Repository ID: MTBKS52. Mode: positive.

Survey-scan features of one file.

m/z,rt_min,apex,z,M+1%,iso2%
556.855,0.73,7.0e1,-,-,-
132.999,0.73,4.3e1,-,-,-
681.813,0.73,3.4e1,-,-,-
570.833,0.73,2.1e1,-,-,-
455.892,0.73,2.1e1,-,-,-
728.849,0.74,4.8e1,-,-,-
443.876,0.74,4.8e1,-,-,-
482.852,0.74,4.5e1,-,-,-
203.969,0.74,4.1e1,-,-,-
116.988,0.74,3.2e1,-,-,-
898.798,0.74,2.8e1,-,-,-
610.709,0.79,9.1e1,-,-,-
914.518,0.79,8.0e1,-,-,-
788.577,0.80,6.2e1,-,-,-
332.812,0.83,8.8e1,-,-,-
484.701,0.84,9.3e1,-,-,-
296.065,0.84,8.9e1,-,-,-
305.133,0.84,8.3e1,-,-,-
350.771,0.84,3.8e1,-,-,-
120.065,0.85,6.4e1,-,-,-
149.063,0.85,5.5e1,-,-,-
118.085,0.87,2.9e1,-,-,-
203.053,0.88,9.4e1,-,-,-
427.091,0.91,9.1e1,-,-,-
279.046,0.92,8.7e1,-,-,-
1049.307,0.92,6.0e1,-,-,-
217.129,0.93,8.6e1,-,-,-
146.092,0.93,8.2e1,-,-,-
885.240,0.93,6.9e1,-,-,-
835.250,0.93,6.8e1,2,76,-
219.097,0.93,6.7e1,-,-,-
1006.305,0.93,5.2e1,-,-,-
115.039,0.93,5.0e1,-,-,-
1027.360,0.93,4.6e1,-,-,-
619.218,0.93,4.6e1,-,-,-
696.705,0.93,4.4e1,-,-,-
691.180,0.93,3.2e1,-,-,-
351.076,0.93,2.8e1,-,-,-
1408.423,0.94,8.8e1,-,-,-
696.215,0.94,8.5e1,-,-,-
738.147,0.94,8.4e1,-,-,-
1750.545,0.94,8.3e1,-,-,-
136.061,0.94,7.8e1,-,-,-
174.076,0.94,7.6e1,-,-,-
712.190,0.94,6.5e1,-,-,-
475.169,0.94,6.4e1,-,-,-
332.131,0.94,6.0e1,-,-,-
1579.460,0.94,6.0e1,-,-,-
1177.363,0.94,4.2e1,-,-,-
112.049,0.94,4.2e1,-,-,-
991.800,0.94,4.2e1,-,-,-
673.170,0.95,7.4e1,-,-,-
134.044,0.95,6.4e1,-,-,-
367.104,0.95,6.1e1,-,-,-
462.182,0.95,5.9e1,-,-,-
576.099,0.95,5.7e1,-,-,-
264.020,0.95,5.6e1,-,-,-
541.131,0.95,5.6e1,-,-,-
558.084,0.95,3.9e1,-,-,-
739.149,0.96,7.0e1,-,-,-
836.126,0.96,5.3e1,-,-,-
396.035,0.96,5.3e1,-,-,-
837.123,0.96,5.1e1,-,-,-
381.650,0.96,4.1e1,-,-,-
354.097,0.96,4.0e1,-,-,-
381.771,0.96,3.3e1,-,-,-
304.145,0.96,2.5e1,-,-,-
1201.239,0.96,7.3e1,-,-,-
499.114,0.96,5.6e1,-,-,-
1239.181,0.96,4.8e1,1,54,-
1203.231,0.96,3.2e1,-,-,-
451.041,0.96,2.5e1,-,-,-
861.106,0.97,3.6e1,-,-,-
455.106,0.98,5.7e1,-,-,-
525.162,0.98,2.1e1,-,-,-
280.946,0.99,8.5e1,-,-,-
227.016,0.99,7.7e1,-,-,-
243.994,0.99,4.5e1,-,-,-
607.075,0.99,4.1e1,-,-,-
601.063,0.99,2.0e1,-,-,-
897.069,1.00,2.9e1,-,-,-
143.035,1.00,2.2e1,-,-,-
501.030,1.01,5.7e1,-,-,-
499.107,1.01,4.2e1,-,-,-
455.003,1.01,3.7e1,-,-,-
805.166,1.02,4.4e1,-,-,-
174.890,1.02,2.6e1,-,-,-
396.031,1.03,5.1e1,-,-,-
184.071,1.03,2.3e1,-,-,-
477.157,1.03,2.1e1,-,-,-
874.067,1.04,2.8e1,-,-,-
494.014,1.04,2.3e1,-,-,-
553.052,1.05,2.1e1,-,-,-
775.116,1.05,2.0e1,-,-,-
776.100,1.06,3.2e1,-,-,-
531.063,1.06,3.1e1,-,-,-
455.108,1.06,2.7e1,-,-,-
397.033,1.06,2.1e1,-,-,-
335.060,1.07,2.8e1,-,-,-
477.151,1.07,2.1e1,-,-,-
495.014,1.07,3.4e1,-,-,-
354.099,1.07,2.6e1,-,-,-
123.046,1.09,2.9e1,-,-,-
277.031,1.13,7.9e1,-,-,-
134.044,1.13,3.4e1,-,-,-
265.009,1.13,3.1e1,-,-,-
291.019,1.13,2.1e1,-,-,-
277.965,1.14,5.6e1,1,14,-
499.113,1.14,2.6e1,-,-,-
247.040,1.15,8.6e1,-,-,-
148.058,1.16,6.1e1,-,-,-
157.013,1.16,4.9e1,-,-,-
205.950,1.16,2.5e1,-,-,-
165.056,1.16,2.2e1,-,-,-
143.037,1.16,2.0e1,-,-,-
127.036,1.18,2.4e1,-,-,-
366.103,1.19,2.3e1,-,-,-
261.047,1.20,3.1e1,-,-,-
141.960,1.20,2.0e1,-,-,-
150.058,1.22,2.0e1,-,-,-
325.041,1.23,6.2e1,-,-,-
363.001,1.23,5.6e1,-,-,-
275.991,1.23,3.4e1,-,-,-
113.963,1.23,2.2e1,-,-,-
130.046,1.24,4.2e1,-,-,-
130.051,1.28,4.2e1,-,-,-
247.043,1.29,6.3e1,-,-,-
127.039,1.29,2.3e1,-,-,-
157.011,1.30,3.2e1,-,-,-
515.122,1.30,2.0e1,-,-,-
514.128,1.31,6.9e1,-,-,-
460.200,1.31,5.3e1,-,-,-
396.035,1.31,3.5e1,-,-,-
174.074,1.31,2.2e1,-,-,-
152.055,1.32,6.3e1,-,-,-
308.091,1.33,6.7e1,-,-,-
136.061,1.34,7.6e1,-,-,-
115.038,1.34,3.6e1,-,-,-
112.049,1.34,2.6e1,-,-,-
233.111,1.34,2.4e1,-,-,-
365.096,1.35,6.6e1,-,-,-
157.015,1.35,3.1e1,-,-,-
124.040,1.35,2.7e1,-,-,-
451.042,1.35,2.5e1,-,-,-
127.041,1.35,2.1e1,-,-,-
247.042,1.38,4.4e1,-,-,-
141.957,1.39,2.6e1,-,-,-
134.038,1.39,2.2e1,-,-,-
104.054,1.41,3.7e1,-,-,-
419.955,1.41,2.2e1,-,-,-
141.963,1.42,2.2e1,-,-,-
382.081,1.45,2.9e1,-,-,-
308.088,1.46,2.4e1,-,-,-
261.058,1.48,4.8e1,-,-,-
365.102,1.49,4.1e1,-,-,-
440.001,1.49,2.9e1,-,-,-
462.981,1.49,2.9e1,1,41,-
449.968,1.50,6.5e1,-,-,-
450.986,1.50,5.7e1,-,-,-
405.976,1.50,4.5e1,-,-,-
113.024,1.51,6.8e1,-,-,-
450.978,1.51,5.7e1,1,41,-
141.017,1.51,5.0e1,-,-,-
125.023,1.51,4.9e1,-,-,-
405.983,1.51,4.9e1,-,-,-
143.035,1.51,4.8e1,-,-,-
201.954,1.51,2.1e1,-,-,-
187.108,1.51,2.1e1,-,-,-
440.980,1.52,6.5e1,-,-,-
189.119,1.52,2.6e1,-,-,-
589.058,1.52,2.2e1,-,-,-
111.006,1.53,8.3e1,-,-,-
230.988,1.53,8.0e1,-,-,-
157.013,1.53,6.2e1,-,-,-
147.028,1.53,4.8e1,-,-,-
248.032,1.53,4.2e1,-,-,-
409.016,1.54,3.7e1,-,-,-
189.123,1.54,3.4e1,-,-,-
175.023,1.54,2.9e1,-,-,-
406.143,1.55,3.9e1,-,-,-
229.155,1.56,4.7e1,-,-,-
201.958,1.56,2.7e1,-,-,-
673.173,1.56,7.4e1,-,-,-
113.963,1.58,2.0e1,-,-,-
141.961,1.62,3.6e1,-,-,-
365.107,1.63,3.4e1,-,-,-
228.963,1.64,2.7e1,-,-,-
256.129,1.65,2.1e1,-,-,-
141.960,1.69,4.8e1,-,-,-
130.969,1.69,2.1e1,-,-,-
104.110,1.72,2.3e1,-,-,-
524.188,1.73,3.0e1,-,-,-
182.082,1.76,7.4e1,-,-,-
141.957,1.79,4.5e1,-,-,-
121.065,1.80,4.2e1,-,-,-
158.960,1.81,3.5e1,-,-,-
337.090,1.81,2.0e1,-,-,-
130.048,1.82,9.6e1,1,5,-
323.079,1.82,8.9e1,-,-,-
696.073,1.82,6.6e1,1,32,-
385.079,1.82,5.6e1,-,-,-
257.561,1.82,2.0e1,-,-,-
313.570,1.83,3.0e1,-,-,-
229.152,1.85,9.2e1,-,-,-
113.033,1.85,5.7e1,-,-,-
261.055,1.85,3.2e1,-,-,-
166.058,1.88,6.7e1,-,-,-
524.202,1.88,3.8e1,-,-,-
205.036,1.88,2.2e1,-,-,-
666.063,1.89,8.5e1,1,52,-
119.049,1.89,5.8e1,1,9,-
538.125,1.89,5.8e1,-,-,-
298.566,1.89,5.5e1,-,-,-
524.190,1.89,4.6e1,-,-,-
259.045,1.89,3.4e1,-,-,-
275.564,1.89,3.2e1,-,-,-
269.565,1.89,2.5e1,-,-,-
381.078,1.89,2.2e1,-,-,-
148.049,1.89,2.1e1,-,-,-
355.070,1.89,9.5e1,-,-,-
269.158,1.89,8.0e1,-,-,-
152.056,1.89,5.6e1,-,-,-
219.134,1.89,4.4e1,-,-,-
308.579,1.89,2.3e1,-,-,-
241.156,1.90,6.5e1,-,-,-
221.092,1.91,2.5e1,-,-,-
247.128,1.92,4.2e1,-,-,-
170.043,1.93,8.0e1,-,-,-
142.052,1.93,3.4e1,-,-,-
189.121,1.93,3.0e1,-,-,-
188.055,1.93,2.7e1,-,-,-
233.148,1.94,2.9e1,-,-,-
169.014,1.94,2.5e1,-,-,-
141.956,1.94,2.4e1,-,-,-
462.255,1.95,3.8e1,-,-,-
133.105,1.96,5.5e1,-,-,-
260.159,1.98,5.6e1,-,-,-
121.065,1.98,2.4e1,-,-,-
233.150,2.02,4.7e1,-,-,-
780.301,2.03,4.5e1,-,-,-
116.069,2.03,3.8e1,-,-,-
260.194,2.03,2.7e1,-,-,-
130.964,2.04,2.3e1,-,-,-
385.249,2.05,3.8e1,-,-,-
370.169,2.05,2.1e1,-,-,-
284.097,2.05,8.5e1,-,-,-
474.216,2.07,2.7e1,-,-,-
143.117,2.11,2.0e1,-,-,-
184.059,2.12,5.2e1,-,-,-
246.144,2.12,2.6e1,-,-,-
334.160,2.13,9.6e1,-,-,-
478.103,2.18,5.0e1,-,-,-
569.129,2.19,2.4e1,-,-,-
481.101,2.20,4.1e1,1,35,18
128.949,2.20,3.3e1,-,-,-
221.094,2.20,3.0e1,-,-,-
568.138,2.21,8.9e1,-,-,-
158.960,2.21,5.9e1,-,-,-
113.964,2.22,4.5e1,-,-,-
269.109,2.24,3.1e1,-,-,-
150.053,2.24,2.4e1,-,-,-
141.959,2.25,4.4e1,-,-,-
160.077,2.27,5.7e1,-,-,-
323.066,2.27,2.9e1,-,-,-
206.104,2.27,2.0e1,-,-,-
275.111,2.27,3.6e1,-,-,-
489.255,2.27,2.3e1,-,-,-
336.127,2.27,2.2e1,-,-,-
203.136,2.28,7.1e1,-,-,-
296.125,2.28,4.7e1,-,-,-
351.098,2.28,2.6e1,-,-,-
303.141,2.31,2.9e1,-,-,-
128.950,2.31,2.8e1,-,-,-
356.010,2.31,2.1e1,-,-,-
189.121,2.33,7.3e1,-,-,-
141.959,2.33,3.8e1,-,-,-
283.131,2.34,5.4e1,-,-,-
130.967,2.35,3.9e1,-,-,-
374.110,2.37,6.5e1,-,-,-
215.137,2.37,3.2e1,-,-,-
139.032,2.37,2.4e1,-,-,-
186.953,2.37,2.1e1,-,-,-
179.049,2.37,2.0e1,-,-,-
271.075,2.38,4.6e1,-,-,-
217.157,2.39,7.7e1,-,-,-
158.962,2.39,7.2e1,-,-,-
535.124,2.43,2.9e1,-,-,-
169.050,2.44,4.9e1,-,-,-
130.965,2.44,4.3e1,-,-,-
187.061,2.44,3.1e1,-,-,-
247.129,2.46,9.4e1,-,-,-
443.154,2.49,2.7e1,-,-,-
116.070,2.51,2.3e1,-,-,-
279.100,2.52,3.8e1,-,-,-
322.207,2.55,3.7e1,-,-,-
103.053,2.55,7.9e1,1,9,-
534.215,2.55,3.7e1,-,-,-
107.049,2.55,2.8e1,-,-,-
565.157,2.57,3.0e1,-,-,-
137.059,2.60,6.8e1,-,-,-
434.155,2.60,3.6e1,-,-,-
130.967,2.61,5.0e1,-,-,-
362.190,2.61,3.2e1,-,-,-
141.960,2.62,4.7e1,-,-,-
113.964,2.63,5.1e1,-,-,-
371.000,2.65,4.2e1,-,-,-
137.024,2.65,3.1e1,-,-,-
169.048,2.65,2.8e1,-,-,-
390.188,2.65,2.1e1,-,-,-
369.995,2.66,7.4e1,-,-,-
155.032,2.66,4.9e1,-,-,-
261.045,2.66,3.6e1,-,-,-
157.132,2.66,2.1e1,-,-,-
203.134,2.66,8.5e1,-,-,-
433.191,2.67,2.9e1,-,-,-
123.045,2.68,2.5e1,-,-,-
139.029,2.68,2.0e1,-,-,-
404.147,2.71,4.8e1,1,23,-
173.128,2.73,3.8e1,-,-,-
128.952,2.74,4.1e1,1,10,-
158.082,2.77,2.5e1,-,-,-
171.030,2.77,2.3e1,-,-,-
322.213,2.78,3.5e1,-,-,-
516.229,2.78,3.0e1,-,-,-
158.960,2.79,6.5e1,-,-,-
242.152,2.79,3.8e1,-,-,-
141.957,2.79,2.8e1,-,-,-
159.026,2.85,3.9e1,-,-,-
339.063,2.85,2.1e1,-,-,-
220.053,2.86,2.2e1,-,-,-
189.123,2.88,3.9e1,-,-,-
363.164,2.90,8.2e1,-,-,-
247.128,2.92,3.6e1,-,-,-
470.140,2.92,2.6e1,-,-,-
243.133,2.93,6.9e1,-,-,-
350.062,2.93,3.9e1,-,-,-
335.108,2.93,3.9e1,-,-,-
135.101,2.93,2.9e1,-,-,-
229.156,2.95,3.8e1,-,-,-
130.967,3.01,4.7e1,-,-,-
320.183,3.01,2.1e1,-,-,-
141.960,3.04,3.4e1,-,-,-
261.130,3.04,2.3e1,-,-,-
231.170,3.09,9.0e1,-,-,-
253.119,3.09,5.9e1,-,-,-
236.151,3.10,5.8e1,-,-,-
259.041,3.10,2.3e1,-,-,-
757.173,3.12,3.8e1,1,47,-
229.155,3.13,8.4e1,-,-,-
265.155,3.13,5.5e1,-,-,-
700.145,3.15,3.1e1,-,-,-
303.144,3.20,7.1e1,-,-,-
146.061,3.20,6.8e1,-,-,-
263.140,3.20,3.8e1,-,-,-
159.091,3.20,3.5e1,-,-,-
192.065,3.20,2.5e1,-,-,-
593.197,3.21,9.2e1,1,39,-
165.055,3.22,2.2e1,-,-,-
237.122,3.25,5.8e1,-,-,-
166.085,3.25,2.3e1,-,-,-
743.202,3.27,2.8e1,-,-,-
277.114,3.32,6.0e1,-,-,-
441.099,3.32,5.2e1,-,-,-
383.092,3.32,3.0e1,-,-,-
513.053,3.32,2.4e1,-,-,-
305.160,3.33,2.2e1,-,-,-
757.206,3.34,8.0e1,-,-,-
573.242,3.35,5.7e1,-,-,-
405.220,3.37,2.6e1,-,-,-
600.171,3.37,2.6e1,-,-,-
581.145,3.38,6.3e1,-,-,-
347.129,3.38,6.1e1,-,-,-
190.048,3.38,3.5e1,-,-,-
743.193,3.38,3.2e1,-,-,-
186.960,3.38,2.4e1,-,-,-
563.138,3.38,2.3e1,-,-,-
599.156,3.40,7.0e1,-,-,-
552.249,3.41,2.7e1,-,-,-
561.195,3.42,2.0e1,-,-,-
147.045,3.42,5.2e1,-,-,-
503.208,3.44,2.3e1,-,-,-
303.143,3.45,5.7e1,-,-,-
259.112,3.46,3.0e1,-,-,-
130.969,3.47,3.9e1,-,-,-
727.196,3.47,3.0e1,-,-,-
141.960,3.47,2.9e1,-,-,-
445.266,3.48,4.4e1,-,-,-
316.220,3.48,4.2e1,-,-,-
265.156,3.48,2.3e1,-,-,-
186.955,3.50,2.8e1,-,-,-
158.961,3.52,8.7e1,-,-,-
259.108,3.52,3.9e1,-,-,-
111.020,3.53,2.4e1,-,-,-
457.106,3.54,8.0e1,1,26,-
743.203,3.55,5.7e1,-,-,-
348.129,3.55,4.5e1,-,-,-
117.091,3.55,3.9e1,-,-,-
127.075,3.55,3.2e1,-,-,-
279.137,3.56,4.2e1,-,-,-
487.567,3.56,2.7e1,-,-,-
